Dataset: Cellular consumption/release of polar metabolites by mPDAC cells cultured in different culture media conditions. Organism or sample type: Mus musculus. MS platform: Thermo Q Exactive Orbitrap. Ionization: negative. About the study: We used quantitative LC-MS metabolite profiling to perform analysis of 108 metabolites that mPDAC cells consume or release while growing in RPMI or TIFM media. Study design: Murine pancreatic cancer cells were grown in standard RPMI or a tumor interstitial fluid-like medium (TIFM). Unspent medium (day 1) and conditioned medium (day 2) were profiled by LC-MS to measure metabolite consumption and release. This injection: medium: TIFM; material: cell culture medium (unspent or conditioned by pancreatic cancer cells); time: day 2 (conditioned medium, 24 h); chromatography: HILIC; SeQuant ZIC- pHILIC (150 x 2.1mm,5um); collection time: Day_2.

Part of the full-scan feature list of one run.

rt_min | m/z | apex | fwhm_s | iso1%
12.36 | 246.951 | 6.9e4 | 12 | -
12.36 | 201.967 | 3.8e4 | 11 | -
12.36 | 138.981 | 3.1e4 | 11 | -
12.36 | 117.930 | 2.0e4 | 28 | -
12.38 | 400.911 | 1.3e5 | 15 | 19
12.38 | 148.966 | 9.6e4 | 12 | -
12.38 | 245.954 | 8.4e4 | 8 | -
12.38 | 496.899 | 7.0e4 | 15 | 37
12.38 | 324.929 | 6.3e4 | 12 | -
12.38 | 169.987 | 6.2e4 | 11 | -
12.38 | 147.041 | 6.0e4 | 13 | -
12.38 | 243.049 | 4.4e4 | 13 | -
12.38 | 423.935 | 4.3e4 | 15 | -
12.38 | 114.021 | 2.5e4 | 29 | -
12.38 | 273.885 | 2.4e4 | 48 | -
12.38 | 140.073 | 2.4e4 | 15 | -
12.38 | 233.976 | 2.4e4 | 27 | -
12.38 | 184.038 | 2.2e4 | 17 | -
12.38 | 382.899 | 2.1e4 | 12 | -
12.38 | 405.110 | 2.1e4 | 6 | -
12.40 | 226.944 | 1.8e5 | 13 | -
12.40 | 323.932 | 7.6e4 | 13 | -
12.40 | 255.094 | 3.1e4 | 15 | -
12.40 | 709.129 | 2.5e4 | 16 | -
12.42 | 258.923 | 6.0e4 | 54 | -
12.42 | 334.961 | 4.6e4 | 10 | -
12.42 | 199.956 | 2.7e4 | 63 | -
12.42 | 478.888 | 2.6e4 | 16 | -
12.44 | 631.219 | 2.3e5 | 13 | 5
12.44 | 315.105 | 1.4e5 | 13 | -
12.44 | 653.200 | 3.5e4 | 13 | -
12.44 | 246.959 | 3.4e4 | 13 | -
12.44 | 630.215 | 3.2e4 | 16 | -
12.44 | 288.013 | 3.0e4 | 13 | -
12.44 | 731.111 | 2.8e4 | 10 | -
12.44 | 314.603 | 2.3e4 | 11 | -
12.44 | 299.112 | 2.0e4 | 12 | -
12.46 | 633.134 | 1.2e5 | 15 | 25
12.46 | 353.152 | 8.1e4 | 16 | -
12.46 | 239.142 | 6.9e4 | 40 | -
12.46 | 115.005 | 6.2e4 | 6 | -
12.46 | 245.959 | 3.0e4 | 15 | -
12.46 | 236.955 | 2.0e4 | 25 | -
12.48 | 655.116 | 5.5e4 | 15 | 28
12.48 | 306.069 | 4.7e4 | 11 | -
12.48 | 313.934 | 3.9e4 | 30 | -
12.48 | 184.063 | 3.5e4 | 38 | -
12.48 | 162.962 | 3.3e4 | 12 | -
12.48 | 637.920 | 3.2e4 | 10 | -
12.48 | 189.042 | 3.1e4 | 24 | -
12.48 | 253.886 | 2.6e4 | 44 | -
12.48 | 137.988 | 2.4e4 | 38 | -
12.48 | 328.928 | 2.1e4 | 25 | -
12.50 | 285.124 | 6.6e4 | 13 | -
12.50 | 256.993 | 3.0e4 | 23 | -
12.50 | 677.099 | 3.0e4 | 12 | -
12.50 | 366.930 | 2.7e4 | 11 | -
12.52 | 227.080 | 2.2e5 | 12 | -
12.52 | 76.971 | 2.0e5 | 13 | -
12.52 | 254.884 | 1.7e5 | 51 | -
12.52 | 252.886 | 1.7e5 | 51 | -
12.52 | 370.872 | 8.5e4 | 12 | -
12.52 | 292.894 | 8.4e4 | 12 | -
12.52 | 195.908 | 7.0e4 | 58 | -
12.52 | 264.962 | 6.7e4 | 11 | -
12.52 | 272.073 | 4.2e4 | 27 | -
12.52 | 492.189 | 4.1e4 | 8 | -
12.52 | 253.079 | 3.4e4 | 12 | -
12.52 | 94.973 | 2.7e4 | 32 | -
12.52 | 209.978 | 2.5e4 | 7 | -
12.52 | 212.981 | 2.2e4 | 11 | -
12.52 | 116.960 | 2.1e4 | 17 | -
12.54 | 88.989 | 2.3e5 | 15 | -
12.54 | 262.955 | 1.6e5 | 12 | -
12.54 | 235.956 | 1.4e5 | 32 | -
12.54 | 270.105 | 1.3e5 | 11 | -
12.54 | 352.112 | 1.3e5 | 12 | -
12.54 | 116.929 | 1.1e5 | 40 | -
12.54 | 288.952 | 9.2e4 | 12 | -
12.54 | 90.995 | 7.9e4 | 11 | -
12.54 | 200.988 | 7.0e4 | 39 | -
12.54 | 210.974 | 6.1e4 | 13 | -
12.54 | 158.011 | 5.7e4 | 45 | -
12.54 | 233.926 | 5.1e4 | 36 | -
12.54 | 122.969 | 4.1e4 | 50 | -
12.54 | 330.864 | 3.8e4 | 30 | -
12.54 | 290.959 | 3.3e4 | 12 | -
12.54 | 287.956 | 2.3e4 | 12 | -
12.54 | 374.955 | 2.1e4 | 13 | -
12.54 | 155.948 | 2.1e4 | 32 | -
12.54 | 334.995 | 2.1e4 | 7 | -
12.54 | 456.087 | 2.1e4 | 11 | -
12.54 | 412.095 | 2.1e4 | 12 | -
12.56 | 406.906 | 8.3e4 | 13 | 23
12.56 | 340.934 | 3.9e4 | 11 | -
12.56 | 140.920 | 3.2e4 | 51 | -
12.58 | 136.045 | 1.5e5 | 15 | -
12.58 | 255.086 | 7.1e4 | 7 | -
12.58 | 247.059 | 5.0e4 | 8 | -
12.58 | 228.934 | 3.8e4 | 10 | -
12.58 | 562.862 | 2.0e4 | 13 | -
12.60 | 216.983 | 9.6e4 | 10 | -
12.60 | 298.916 | 3.9e4 | 36 | -
12.60 | 184.970 | 3.1e4 | 59 | -
12.60 | 137.026 | 2.3e4 | 28 | -
12.60 | 123.990 | 2.1e4 | 33 | -
12.62 | 85.030 | 1.5e5 | 5 | -
12.62 | 348.905 | 1.1e5 | 7 | -
12.62 | 271.927 | 7.1e4 | 8 | -
12.62 | 252.917 | 6.5e4 | 13 | -
12.62 | 272.924 | 6.4e4 | 10 | -
12.62 | 122.026 | 2.3e4 | 65 | -
12.64 | 174.939 | 1.6e5 | 11 | -
12.64 | 137.992 | 3.5e4 | 27 | -
12.64 | 411.492 | 2.2e4 | 8 | -
12.66 | 94.985 | 6.8e4 | 11 | -
12.66 | 294.404 | 2.8e4 | 6 | -
12.68 | 450.952 | 2.4e5 | 12 | -
12.68 | 378.994 | 1.0e5 | 12 | -
12.68 | 158.936 | 5.4e4 | 11 | -
12.68 | 360.118 | 3.2e4 | 7 | -
12.68 | 452.949 | 3.1e4 | 7 | -
12.68 | 242.963 | 2.7e4 | 67 | -
12.68 | 81.046 | 2.2e4 | 15 | -
12.70 | 216.911 | 1.9e5 | 11 | -
12.70 | 118.943 | 1.1e5 | 14 | -
12.70 | 449.955 | 7.3e4 | 10 | -
12.70 | 218.947 | 3.8e4 | 6 | -
12.70 | 129.056 | 3.6e4 | 6 | -
12.72 | 196.925 | 1.9e5 | 7 | -
12.72 | 138.972 | 1.0e5 | 21 | -
12.72 | 301.016 | 9.3e4 | 17 | -
12.72 | 173.032 | 5.1e4 | 10 | -
12.72 | 180.061 | 3.5e4 | 12 | -
12.72 | 115.988 | 3.0e4 | 12 | -
12.72 | 124.003 | 2.9e4 | 10 | -
12.72 | 89.206 | 2.6e4 | 11 | -
12.74 | 76.971 | 2.0e5 | 10 | -
12.74 | 191.041 | 1.7e5 | 19 | -
12.74 | 423.941 | 1.2e5 | 8 | -
12.74 | 391.036 | 1.1e5 | 7 | -
12.74 | 159.482 | 9.3e4 | 7 | -
12.74 | 301.903 | 4.0e4 | 21 | -
12.74 | 179.925 | 3.7e4 | 16 | -
12.74 | 377.998 | 3.1e4 | 7 | -
12.74 | 166.995 | 3.0e4 | 8 | -
12.74 | 320.560 | 2.9e4 | 10 | -
12.76 | 98.957 | 9.3e4 | 12 | -
12.76 | 340.995 | 9.2e4 | 6 | -
12.76 | 523.376 | 6.5e4 | 24 | -
12.76 | 159.420 | 6.4e4 | 18 | -
12.76 | 753.655 | 6.3e4 | 10 | -
12.76 | 423.933 | 6.2e4 | 21 | -
12.76 | 188.417 | 5.4e4 | 19 | -
12.76 | 108.137 | 3.9e4 | 19 | -
12.76 | 119.313 | 3.7e4 | 18 | -
12.76 | 162.539 | 3.6e4 | 10 | -
12.76 | 98.819 | 3.6e4 | 10 | -
12.76 | 87.592 | 3.5e4 | 12 | -
12.76 | 115.993 | 3.5e4 | 12 | -
12.76 | 111.021 | 3.5e4 | 13 | -
12.76 | 125.902 | 3.1e4 | 31 | -
12.76 | 104.413 | 3.1e4 | 24 | -
12.76 | 133.802 | 2.8e4 | 14 | -
12.76 | 98.940 | 2.8e4 | 14 | -
12.76 | 75.796 | 2.8e4 | 16 | -
12.76 | 79.106 | 2.7e4 | 19 | -
12.76 | 140.835 | 2.6e4 | 12 | -
12.78 | 191.059 | 1.7e5 | 6 | -
12.78 | 147.031 | 1.6e5 | 23 | -
12.78 | 190.990 | 1.5e5 | 22 | -
12.78 | 159.478 | 1.2e5 | 14 | -
12.78 | 136.045 | 1.2e5 | 14 | -
12.78 | 287.176 | 5.5e4 | 14 | -
12.78 | 165.602 | 5.2e4 | 12 | -
12.78 | 216.296 | 5.1e4 | 18 | -
12.78 | 464.201 | 5.0e4 | 8 | -
12.78 | 136.086 | 4.8e4 | 20 | -
12.78 | 586.761 | 4.6e4 | 23 | -
12.78 | 463.921 | 4.3e4 | 12 | -
12.78 | 113.227 | 4.1e4 | 11 | -
12.78 | 115.979 | 3.5e4 | 10 | -
12.78 | 81.553 | 3.5e4 | 14 | -
12.78 | 97.990 | 3.5e4 | 15 | -
12.78 | 774.330 | 3.2e4 | 11 | -
12.78 | 93.443 | 3.1e4 | 16 | -
12.78 | 74.225 | 2.4e4 | 14 | -
12.80 | 196.038 | 2.4e5 | 20 | -
12.80 | 212.991 | 1.8e5 | 14 | -
12.80 | 217.018 | 1.8e5 | 18 | -
12.80 | 383.050 | 1.7e5 | 11 | -
12.80 | 310.972 | 1.5e5 | 10 | -
12.80 | 231.001 | 1.3e5 | 13 | -
12.80 | 116.026 | 1.1e5 | 18 | -
12.80 | 134.037 | 9.7e4 | 14 | -
12.80 | 350.360 | 6.4e4 | 20 | -
12.80 | 464.217 | 5.8e4 | 12 | -
12.80 | 168.752 | 5.0e4 | 19 | -
12.80 | 384.526 | 4.8e4 | 18 | -
12.80 | 250.853 | 4.6e4 | 17 | -
12.80 | 340.625 | 4.5e4 | 11 | -
12.80 | 162.540 | 4.5e4 | 12 | -
12.80 | 109.795 | 4.3e4 | 19 | -
12.80 | 469.730 | 4.2e4 | 11 | -
12.80 | 245.160 | 4.0e4 | 23 | -
12.80 | 130.999 | 4.0e4 | 16 | -
12.80 | 190.799 | 4.0e4 | 12 | -
12.80 | 128.692 | 3.9e4 | 20 | -
12.80 | 89.206 | 3.8e4 | 12 | -
12.80 | 98.026 | 3.7e4 | 30 | -
12.80 | 395.756 | 3.5e4 | 16 | -
12.80 | 98.816 | 3.4e4 | 12 | -
12.80 | 90.019 | 3.2e4 | 29 | -
12.80 | 121.884 | 3.1e4 | 20 | -
12.80 | 74.214 | 2.9e4 | 12 | -
12.80 | 79.795 | 2.8e4 | 10 | -
12.80 | 74.241 | 2.5e4 | 13 | -
12.82 | 213.003 | 2.2e5 | 16 | -
12.82 | 159.476 | 9.0e4 | 20 | -
12.82 | 216.021 | 8.3e4 | 11 | -
12.82 | 662.403 | 7.0e4 | 20 | -
12.82 | 77.015 | 6.7e4 | 11 | -
12.82 | 159.538 | 5.8e4 | 19 | -
12.82 | 92.471 | 4.4e4 | 14 | -
12.82 | 271.321 | 4.3e4 | 22 | -
12.82 | 91.031 | 4.3e4 | 13 | -
12.82 | 98.821 | 4.1e4 | 10 | -
12.82 | 197.526 | 4.1e4 | 13 | -
12.82 | 264.923 | 3.9e4 | 13 | -
12.82 | 88.005 | 3.7e4 | 34 | -
12.82 | 119.947 | 3.7e4 | 17 | -
12.82 | 158.588 | 3.6e4 | 18 | -
12.82 | 109.239 | 3.6e4 | 11 | -
12.82 | 138.040 | 3.5e4 | 11 | -
12.82 | 82.637 | 3.5e4 | 20 | -
12.82 | 167.048 | 3.4e4 | 12 | -
12.82 | 638.238 | 3.4e4 | 14 | -
12.82 | 74.843 | 3.2e4 | 13 | -
12.82 | 98.796 | 3.0e4 | 15 | -
12.82 | 96.133 | 3.0e4 | 14 | -
12.82 | 74.223 | 3.0e4 | 18 | -
12.82 | 105.986 | 2.9e4 | 23 | -
12.82 | 71.795 | 2.9e4 | 19 | -
12.82 | 88.799 | 2.5e4 | 23 | -
12.84 | 199.046 | 1.1e5 | 13 | -
12.84 | 250.988 | 7.6e4 | 16 | -
12.84 | 74.994 | 6.5e4 | 18 | -
12.84 | 341.000 | 6.1e4 | 10 | -
12.84 | 221.007 | 5.7e4 | 20 | -
12.84 | 256.743 | 4.8e4 | 19 | -
12.84 | 192.244 | 4.8e4 | 7 | -
12.84 | 436.951 | 4.7e4 | 20 | -
12.84 | 232.613 | 4.5e4 | 19 | -
12.84 | 115.948 | 4.3e4 | 12 | -
12.84 | 411.497 | 4.1e4 | 17 | -
12.84 | 115.603 | 3.9e4 | 20 | -
12.84 | 107.594 | 3.8e4 | 17 | -
12.84 | 167.035 | 3.8e4 | 11 | -
12.84 | 88.013 | 3.5e4 | 8 | -
12.84 | 166.977 | 3.4e4 | 12 | -
12.84 | 97.521 | 3.4e4 | 18 | -
12.84 | 102.876 | 3.3e4 | 18 | -
12.84 | 667.147 | 2.9e4 | 7 | -
12.84 | 155.718 | 2.7e4 | 17 | -
12.84 | 94.328 | 2.5e4 | 10 | -
12.86 | 191.005 | 2.0e5 | 17 | -
12.86 | 159.535 | 6.0e4 | 22 | -
12.86 | 405.032 | 5.8e4 | 11 | -
12.86 | 662.412 | 4.5e4 | 10 | -
12.86 | 341.027 | 4.5e4 | 8 | -
12.86 | 144.137 | 4.0e4 | 19 | -
12.86 | 152.924 | 3.9e4 | 19 | -
12.86 | 167.043 | 3.9e4 | 8 | -
12.86 | 74.227 | 3.8e4 | 19 | -
12.86 | 78.960 | 3.4e4 | 18 | -
12.86 | 94.773 | 3.2e4 | 20 | -
12.86 | 74.210 | 2.8e4 | 7 | -
12.86 | 93.007 | 2.8e4 | 8 | -
12.86 | 135.032 | 2.6e4 | 14 | -
12.88 | 191.007 | 2.1e5 | 21 | -
12.88 | 190.951 | 8.3e4 | 18 | -
12.88 | 188.433 | 4.6e4 | 6 | -
12.88 | 136.087 | 3.8e4 | 11 | -
12.88 | 167.039 | 3.5e4 | 6 | -
12.88 | 464.239 | 3.5e4 | 10 | -
12.88 | 98.825 | 3.3e4 | 18 | -
12.88 | 85.207 | 2.8e4 | 18 | -
12.90 | 190.999 | 1.9e5 | 7 | -
12.90 | 155.000 | 6.3e4 | 17 | -
12.90 | 234.986 | 6.2e4 | 20 | -
12.90 | 137.992 | 5.1e4 | 19 | -
12.90 | 294.400 | 4.6e4 | 20 | -
12.90 | 341.007 | 4.2e4 | 12 | -
12.90 | 305.071 | 2.5e4 | 5 | -
12.92 | 211.057 | 5.5e4 | 10 | -
12.92 | 74.243 | 2.9e4 | 10 | -
12.92 | 157.052 | 2.5e4 | 10 | -
12.94 | 191.038 | 1.4e5 | 15 | -
12.94 | 637.907 | 6.5e4 | 7 | -
12.94 | 107.046 | 2.5e4 | 47 | -
12.96 | 94.994 | 8.8e4 | 32 | -
12.96 | 75.009 | 3.6e4 | 15 | -
12.96 | 91.031 | 3.5e4 | 13 | -
12.96 | 292.202 | 3.3e4 | 10 | -
12.96 | 132.869 | 2.4e4 | 18 | -
12.96 | 127.012 | 2.2e4 | 43 | -
12.98 | 142.052 | 3.7e4 | 7 | -
12.98 | 190.966 | 3.5e4 | 6 | -
12.98 | 158.011 | 2.4e4 | 18 | -
13.00 | 136.045 | 1.1e5 | 12 | -
13.00 | 124.008 | 8.3e4 | 16 | -
13.00 | 137.029 | 4.5e4 | 38 | -
13.00 | 131.047 | 2.1e4 | 24 | -
13.02 | 94.990 | 3.8e4 | 20 | -
13.02 | 104.004 | 3.5e4 | 18 | -
13.02 | 215.067 | 2.9e4 | 20 | -
13.02 | 251.043 | 2.8e4 | 11 | -
13.02 | 350.366 | 2.0e4 | 6 | -
13.04 | 94.994 | 7.4e4 | 13 | -
13.04 | 191.057 | 3.7e4 | 19 | -
13.04 | 94.973 | 3.3e4 | 10 | -
13.04 | 285.157 | 3.2e4 | 16 | -
13.04 | 553.703 | 2.5e4 | 10 | -
13.04 | 191.093 | 2.1e4 | 20 | -
13.06 | 310.067 | 3.7e4 | 17 | -
13.06 | 210.974 | 3.1e4 | 19 | -
13.06 | 306.050 | 2.0e4 | 13 | -
13.08 | 136.100 | 2.4e5 | 16 | -
13.08 | 159.481 | 4.6e4 | 30 | -
13.08 | 227.072 | 2.4e4 | 18 | -
13.08 | 134.019 | 2.3e4 | 25 | -
13.08 | 121.031 | 2.2e4 | 81 | -
13.10 | 171.076 | 3.1e4 | 14 | -
13.10 | 334.959 | 2.7e4 | 10 | -
13.10 | 103.005 | 2.4e4 | 26 | -
13.12 | 118.052 | 2.4e4 | 22 | -
13.14 | 305.050 | 1.7e5 | 18 | -
13.16 | 172.972 | 5.0e4 | 28 | -
13.16 | 865.167 | 2.3e4 | 16 | -
13.18 | 159.539 | 2.2e4 | 33 | -
13.18 | 91.023 | 2.1e4 | 128 | -
13.20 | 553.751 | 2.6e4 | 6 | -
13.22 | 94.984 | 8.2e4 | 18 | -
13.22 | 217.565 | 2.0e4 | 10 | -
13.24 | 295.999 | 4.5e4 | 17 | -
13.24 | 662.394 | 2.4e4 | 19 | -
13.24 | 136.937 | 2.2e4 | 28 | -
13.24 | 157.125 | 2.2e4 | 15 | -
13.26 | 436.138 | 7.9e4 | 13 | -
13.26 | 145.015 | 2.0e4 | 13 | -
13.28 | 154.967 | 7.6e4 | 13 | -
13.28 | 224.918 | 2.5e4 | 46 | -
13.32 | 188.418 | 2.4e4 | 36 | -
13.32 | 139.977 | 2.3e4 | 75 | -
13.34 | 423.940 | 4.6e4 | 12 | -
13.34 | 172.951 | 4.3e4 | 21 | -
13.36 | 262.955 | 2.6e4 | 36 | -
13.38 | 94.994 | 9.8e4 | 22 | -
13.38 | 480.155 | 3.5e4 | 15 | -
13.38 | 450.952 | 3.4e4 | 24 | -
13.38 | 145.052 | 2.2e4 | 163 | -
13.38 | 271.320 | 2.1e4 | 12 | -
13.40 | 104.004 | 2.9e4 | 18 | -
13.40 | 553.706 | 2.5e4 | 7 | -
13.40 | 210.903 | 2.0e4 | 71 | -
13.42 | 172.972 | 5.2e4 | 12 | -
13.42 | 637.902 | 3.0e4 | 12 | -
13.42 | 295.999 | 2.7e4 | 7 | -
13.44 | 115.005 | 4.8e4 | 33 | -
13.44 | 172.952 | 4.1e4 | 21 | -
13.44 | 292.202 | 2.0e4 | 23 | -
13.46 | 257.927 | 2.2e4 | 29 | -
13.48 | 194.941 | 4.0e4 | 77 | -
13.50 | 94.978 | 8.3e4 | 21 | -
13.52 | 564.241 | 2.9e4 | 24 | -
13.54 | 136.045 | 1.0e5 | 61 | -
13.54 | 124.008 | 9.3e4 | 88 | -
13.54 | 115.004 | 4.3e4 | 6 | -
13.54 | 159.476 | 3.5e4 | 6 | -
13.54 | 158.945 | 3.4e4 | 60 | -
13.54 | 200.988 | 3.4e4 | 56 | -
13.54 | 423.974 | 3.3e4 | 7 | -
13.54 | 191.046 | 2.2e4 | 21 | -
13.56 | 288.952 | 3.2e4 | 21 | -
13.56 | 89.044 | 2.7e4 | 11 | -
13.56 | 311.171 | 2.3e4 | 86 | -
13.56 | 107.935 | 2.2e4 | 80 | -
13.56 | 241.967 | 2.0e4 | 6 | -
13.58 | 562.862 | 3.4e4 | 27 | -
13.58 | 330.904 | 2.5e4 | 32 | -
13.58 | 485.883 | 2.5e4 | 41 | -
13.58 | 297.920 | 2.1e4 | 57 | -
13.60 | 85.030 | 6.3e4 | 23 | -
13.60 | 88.512 | 2.2e4 | 11 | -
13.60 | 200.953 | 2.2e4 | 39 | -
13.60 | 272.924 | 2.0e4 | 58 | -
13.60 | 668.181 | 2.0e4 | 15 | -
13.62 | 87.009 | 6.4e4 | 36 | -
13.62 | 94.971 | 3.8e4 | 7 | -
13.62 | 474.846 | 2.8e4 | 34 | -
